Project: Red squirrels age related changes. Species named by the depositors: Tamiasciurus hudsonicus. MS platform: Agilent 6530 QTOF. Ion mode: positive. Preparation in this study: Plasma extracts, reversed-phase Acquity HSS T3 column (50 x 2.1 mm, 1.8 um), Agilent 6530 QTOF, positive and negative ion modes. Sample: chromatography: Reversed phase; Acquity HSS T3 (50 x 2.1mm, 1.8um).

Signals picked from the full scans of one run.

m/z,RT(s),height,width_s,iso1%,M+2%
615.462,1377,4.0e5,6,38,-
421.250,1377,6.7e4,3,24,-
614.448,1377,2.8e4,4,-,-
321.212,1378,6.2e4,5,19,-
489.356,1378,5.8e4,3,-,-
364.208,1378,4.0e4,4,32,-
671.574,1378,2.9e4,8,50,-
283.264,1378,2.8e4,4,-,-
546.374,1378,2.7e4,3,-,-
310.311,1378,2.6e4,3,-,-
381.298,1378,1.8e5,3,24,-
471.350,1378,1.1e5,5,32,25
515.377,1378,1.1e5,4,32,-
543.403,1378,6.2e4,9,37,-
603.461,1378,5.6e4,4,37,17
879.742,1378,5.3e4,12,60,25
577.481,1378,4.5e4,6,40,-
377.271,1378,4.0e4,3,-,-
545.418,1378,3.6e4,5,-,-
559.415,1378,3.5e4,4,40,-
317.250,1378,2.7e4,3,19,-
383.312,1378,2.3e4,3,20,-
399.253,1379,2.5e5,3,24,4
591.461,1379,9.5e4,6,36,-
380.211,1379,7.5e4,5,23,39
574.388,1379,4.8e4,2,-,-
587.430,1379,3.5e4,3,37,-
552.404,1379,3.4e4,3,38,-
828.540,1379,2.5e4,4,50,-
637.494,1379,3.9e4,2,-,-
465.392,1380,3.6e4,3,40,-
497.361,1380,2.6e4,9,33,13
517.388,1380,9.9e4,7,34,-
593.476,1381,3.9e4,11,35,-
125.986,1382,5.2e4,7,-,-
143.959,1382,4.1e4,7,-,-
184.985,1383,3.3e4,7,8,41
449.361,1384,3.4e4,3,29,-
595.491,1384,6.2e4,5,38,-
617.476,1385,6.8e5,5,39,17
577.483,1385,5.2e4,4,39,17
410.258,1386,3.8e4,2,52,-
493.211,1386,2.7e4,2,-,-
614.885,1387,1.2e5,6,-,-
616.384,1387,3.4e4,5,40,-
436.345,1388,9.0e4,8,29,-
167.037,1388,8.5e4,3,-,-
74.098,1388,4.6e4,8,-,-
57.072,1388,4.0e4,5,6,-
429.242,1388,3.9e4,7,27,12
803.546,1388,5.8e6,6,56,18
391.288,1388,4.6e6,5,28,5
149.026,1388,5.5e5,3,8,1
279.163,1388,2.6e5,3,15,-
113.136,1388,2.5e5,3,9,-
71.089,1388,1.1e5,4,6,-
261.152,1388,8.3e4,3,17,-
805.931,1388,2.9e4,5,-,-
614.384,1389,1.5e5,5,-,-
615.883,1389,6.0e4,6,-,-
464.375,1389,2.6e4,8,33,8
605.397,1390,2.3e5,5,80,-
613.885,1390,2.4e4,5,-,-
518.236,1390,2.5e4,10,-,-
319.264,1391,1.4e5,3,22,3
410.258,1391,3.6e4,3,52,-
281.248,1392,3.3e4,5,22,-
413.267,1393,1.9e6,7,27,4
295.263,1393,1.1e5,3,19,-
619.492,1394,2.2e5,6,39,9
617.475,1394,9.1e4,4,37,-
812.542,1394,7.9e4,3,45,18
597.452,1394,5.5e4,4,41,-
423.253,1394,5.1e4,4,28,40
790.559,1394,3.5e4,4,48,14
818.542,1394,3.1e4,3,52,-
545.419,1394,2.7e4,5,39,16
323.226,1394,2.6e4,4,19,-
879.741,1394,2.6e4,10,69,-
796.549,1395,3.7e5,3,46,-
774.567,1396,3.6e5,3,47,12
756.554,1396,6.4e4,3,49,15
406.758,1396,2.9e4,3,62,-
583.256,1398,3.8e4,4,44,-
338.343,1398,1.7e5,3,23,3
360.325,1398,9.0e4,3,22,-
844.549,1399,8.0e4,5,50,-
647.512,1399,2.5e4,4,40,-
780.554,1399,2.4e4,10,54,-
822.565,1400,1.5e5,6,47,-
820.548,1400,1.3e5,6,47,-
321.279,1402,5.2e4,3,25,-
846.561,1402,3.0e4,12,47,-
800.580,1403,1.2e5,8,41,-
798.566,1404,1.7e5,12,48,-
673.530,1404,8.5e4,3,41,10
175.622,1404,3.7e4,3,24,-
297.279,1410,4.1e4,3,20,-
671.574,1412,3.5e4,13,47,19
599.466,1412,3.0e4,11,43,-
